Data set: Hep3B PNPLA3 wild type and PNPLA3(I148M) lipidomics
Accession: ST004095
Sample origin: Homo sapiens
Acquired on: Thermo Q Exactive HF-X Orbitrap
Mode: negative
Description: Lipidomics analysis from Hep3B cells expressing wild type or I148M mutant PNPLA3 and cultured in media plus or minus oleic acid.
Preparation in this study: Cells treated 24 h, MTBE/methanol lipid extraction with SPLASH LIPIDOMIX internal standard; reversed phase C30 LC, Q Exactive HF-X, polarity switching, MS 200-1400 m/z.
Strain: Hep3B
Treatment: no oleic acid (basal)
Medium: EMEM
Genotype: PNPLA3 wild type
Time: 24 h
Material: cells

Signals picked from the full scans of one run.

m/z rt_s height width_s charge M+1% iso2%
854.5919 773 2.1e7 13 1 53 -
862.5603 773 5.0e5 10 - - -
1510.0844 774 8.4e5 7 1 84 41
581.5266 774 5.5e5 19 1 45 -
1096.8565 775 4.9e5 18 1 32 -
1552.1322 775 1.0e6 13 1 89 44
1484.0703 775 4.1e5 9 1 91 -
1027.8661 776 4.2e6 9 1 67 32
1526.1162 776 1.3e6 11 1 96 60
896.4972 777 9.8e5 10 1 45 -
1576.1311 777 7.6e5 10 1 105 73
726.6457 777 4.8e5 24 - - -
766.5400 778 2.7e8 8 1 49 14
1534.0850 778 7.2e6 6 1 100 50
749.5341 778 1.1e6 6 1 37 -
1007.8982 778 1.1e6 15 1 72 32
772.7598 778 8.9e5 7 - - -
760.3944 778 8.8e5 7 - - -
880.5290 778 5.4e5 9 1 60 -
761.3850 778 4.3e5 7 - - -
773.7757 778 3.7e5 8 - - -
766.1526 779 9.9e5 6 2 64 -
766.9075 779 4.1e5 7 - - -
818.5624 779 3.9e5 3 - - -
834.5274 780 5.5e6 10 1 50 17
889.5820 780 2.5e6 10 1 49 16
729.6161 780 1.1e6 29 1 53 -
1556.0812 780 1.1e6 7 1 104 57
915.5957 780 7.5e5 10 1 57 25
1560.0990 780 5.4e5 11 1 85 -
788.5452 781 2.0e7 12 1 46 13
775.5503 781 2.4e6 10 1 57 18
596.5260 781 5.6e5 7 1 55 -
913.5802 781 5.1e5 5 1 56 -
746.6137 782 8.5e5 36 - - -
584.5256 782 5.3e5 6 1 53 -
792.5536 783 1.8e7 8 1 53 14
826.5615 784 7.3e5 11 1 52 -
860.5420 784 5.5e5 7 1 66 -
810.5276 792 1.8e6 10 1 45 -
863.5660 792 9.4e5 6 - - -
742.5402 793 3.6e7 9 1 45 12
814.5606 793 9.7e5 40 1 55 -
898.5798 795 9.6e5 24 1 53 18
1192.7572 795 4.4e5 7 1 64 34
793.6296 798 7.1e5 17 1 49 14
889.5818 799 8.6e6 7 1 52 17
957.5690 799 3.7e5 7 1 60 28
1277.8099 801 7.1e5 6 1 66 31
774.5451 802 3.2e6 7 1 55 -
754.5399 802 1.8e6 8 1 47 -
780.5560 806 1.1e6 9 1 49 15
789.6130 808 3.7e5 15 1 47 17
792.5789 809 1.6e6 11 1 49 -
1124.7312 810 4.0e5 8 1 73 33
915.5977 813 8.6e5 6 1 57 14
756.5556 814 2.7e6 11 1 47 14
792.5545 816 5.1e6 7 1 52 28
768.5557 817 1.8e7 9 1 49 14
844.6080 817 2.8e6 22 1 48 15
836.5427 817 1.1e6 7 1 48 -
700.5291 817 6.0e5 11 1 47 -
1176.7631 817 4.0e5 7 1 66 32
818.5934 818 6.8e6 28 1 48 -
730.5401 818 5.7e6 10 1 43 12
795.5744 818 5.9e5 16 - - -
882.6233 820 1.1e6 21 1 56 17
726.5454 820 5.1e5 10 1 42 12
856.6078 821 4.5e6 22 1 56 18
820.5994 822 1.0e6 26 1 28 7
788.5829 822 3.7e5 19 - - -
886.5812 822 3.7e5 29 - - -
792.5780 824 6.0e5 12 1 46 -
750.5452 826 2.8e6 7 1 50 14
888.6249 828 5.0e5 8 1 52 19
780.5557 829 2.7e6 7 1 53 18
1150.7474 830 5.7e5 7 1 68 24
840.5757 830 5.5e5 12 1 57 -
610.5419 831 3.6e6 6 1 40 10
678.5295 831 2.7e6 7 1 45 9
776.5607 832 5.7e5 7 1 51 -
248.9603 838 4.5e6 60 1 5 -
790.5971 838 9.0e5 27 1 52 -
226.9782 839 4.8e5 27 1 5 -
794.5713 844 8.5e6 7 1 49 14
862.5587 844 5.6e5 7 1 54 -
844.5889 846 9.7e5 5 1 56 21
891.5969 847 4.3e5 8 1 60 18
768.5556 848 1.9e7 7 1 47 -
813.5979 848 1.8e6 14 1 55 15
836.5426 848 1.1e6 8 1 51 -
797.6044 848 8.9e5 35 1 52 16
793.6297 848 7.5e5 18 1 46 -
1397.8516 848 1.1e6 6 1 80 34
636.5576 851 1.0e6 6 1 45 11
704.5450 851 8.5e5 6 1 48 9
829.6447 853 3.2e6 12 1 51 17
756.5552 853 1.1e6 8 1 47 12
844.6096 853 5.5e5 11 1 51 -
818.5699 855 8.5e5 6 1 57 -
